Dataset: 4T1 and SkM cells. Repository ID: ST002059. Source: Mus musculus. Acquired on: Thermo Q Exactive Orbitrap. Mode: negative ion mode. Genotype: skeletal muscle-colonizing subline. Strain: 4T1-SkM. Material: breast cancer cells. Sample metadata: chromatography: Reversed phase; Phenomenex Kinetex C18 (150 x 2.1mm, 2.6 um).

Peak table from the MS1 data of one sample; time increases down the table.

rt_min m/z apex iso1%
1.14 127.039 3.6e4 -
1.14 301.131 8.4e3 -
1.14 126.018 7.5e3 -
1.14 129.869 5.5e3 -
1.14 76.957 4.6e3 -
1.14 290.943 4.4e3 -
1.14 67.029 4.2e3 -
1.14 211.929 4.2e3 -
1.14 246.937 3.5e3 -
1.14 108.027 3.5e3 -
1.14 132.899 1.3e4 -
1.14 109.003 3.7e3 -
1.15 145.051 7.9e3 -
1.15 121.030 7.8e3 -
1.15 161.936 7.4e3 -
1.15 79.029 6.5e3 -
1.15 232.921 5.5e3 -
1.16 87.044 4.9e4 -
1.16 162.892 2.3e4 -
1.16 191.019 2.0e4 -
1.16 160.892 1.6e4 -
1.16 160.976 6.5e3 -
1.16 150.888 5.6e3 -
1.16 174.863 4.4e3 -
1.16 131.035 4.1e3 -
1.16 197.903 3.3e3 -
1.16 152.938 3.2e3 -
1.17 335.868 3.9e3 -
1.18 221.963 4.5e3 -
1.18 301.907 4.4e3 -
1.18 218.853 3.7e3 -
1.18 139.039 3.5e3 -
1.19 84.019 1.1e4 -
1.19 74.960 8.5e3 -
1.19 87.027 3.8e3 -
1.19 164.932 3.7e3 -
1.20 98.965 4.1e3 -
1.20 186.051 3.8e3 -
1.20 92.973 3.2e3 -
1.20 209.045 2.9e4 -
1.20 142.061 4.5e3 -
1.20 76.002 4.1e3 -
1.21 235.108 7.7e4 15
1.21 278.115 1.5e4 -
1.21 165.931 1.4e4 -
1.21 136.961 8.0e3 -
1.21 247.935 5.0e3 -
1.22 140.045 4.5e4 -
1.22 137.046 6.9e3 -
1.22 264.952 5.4e3 -
1.22 149.035 4.3e3 -
1.22 180.041 4.0e3 -
1.22 158.006 3.8e3 -
1.22 184.072 3.8e3 -
1.23 236.887 6.6e3 -
1.23 90.008 5.7e3 -
1.23 188.980 5.0e3 -
1.23 181.072 4.6e3 -
1.24 173.081 5.8e4 -
1.24 101.034 3.4e4 -
1.24 202.144 1.3e4 -
1.24 118.950 6.3e3 -
1.24 163.039 5.2e3 -
1.24 167.045 3.4e3 -
1.25 135.894 2.2e4 -
1.25 159.893 1.4e4 -
1.25 233.919 9.1e3 -
1.25 158.892 8.4e3 -
1.25 145.051 7.0e3 -
1.25 170.081 5.2e3 -
1.25 225.062 3.7e3 -
1.25 105.959 3.4e3 -
1.26 136.890 6.8e4 -
1.26 108.019 3.9e4 -
1.26 174.946 2.6e4 -
1.26 154.974 3.9e3 -
1.26 188.022 3.6e3 -
1.27 232.059 7.3e4 -
1.27 147.044 3.8e4 -
1.27 204.063 1.5e4 -
1.27 180.066 1.4e4 -
1.27 313.000 9.9e3 -
1.27 139.039 3.6e3 -
1.27 65.013 2.4e4 -
1.27 214.072 8.4e3 -
1.27 114.055 4.5e3 -
1.27 83.000 3.5e3 -
1.27 136.006 3.4e3 -
1.28 343.130 8.7e3 -
1.28 246.937 3.7e3 -
1.29 292.167 4.8e3 -
1.29 192.964 3.7e3 -
1.30 100.998 6.3e3 -
1.30 76.968 2.7e3 -
1.31 505.988 8.0e3 -
1.31 140.070 4.6e3 -
1.31 154.050 4.5e3 -
1.31 108.027 3.6e3 -
1.31 299.099 3.5e3 -
1.31 377.005 3.4e3 -
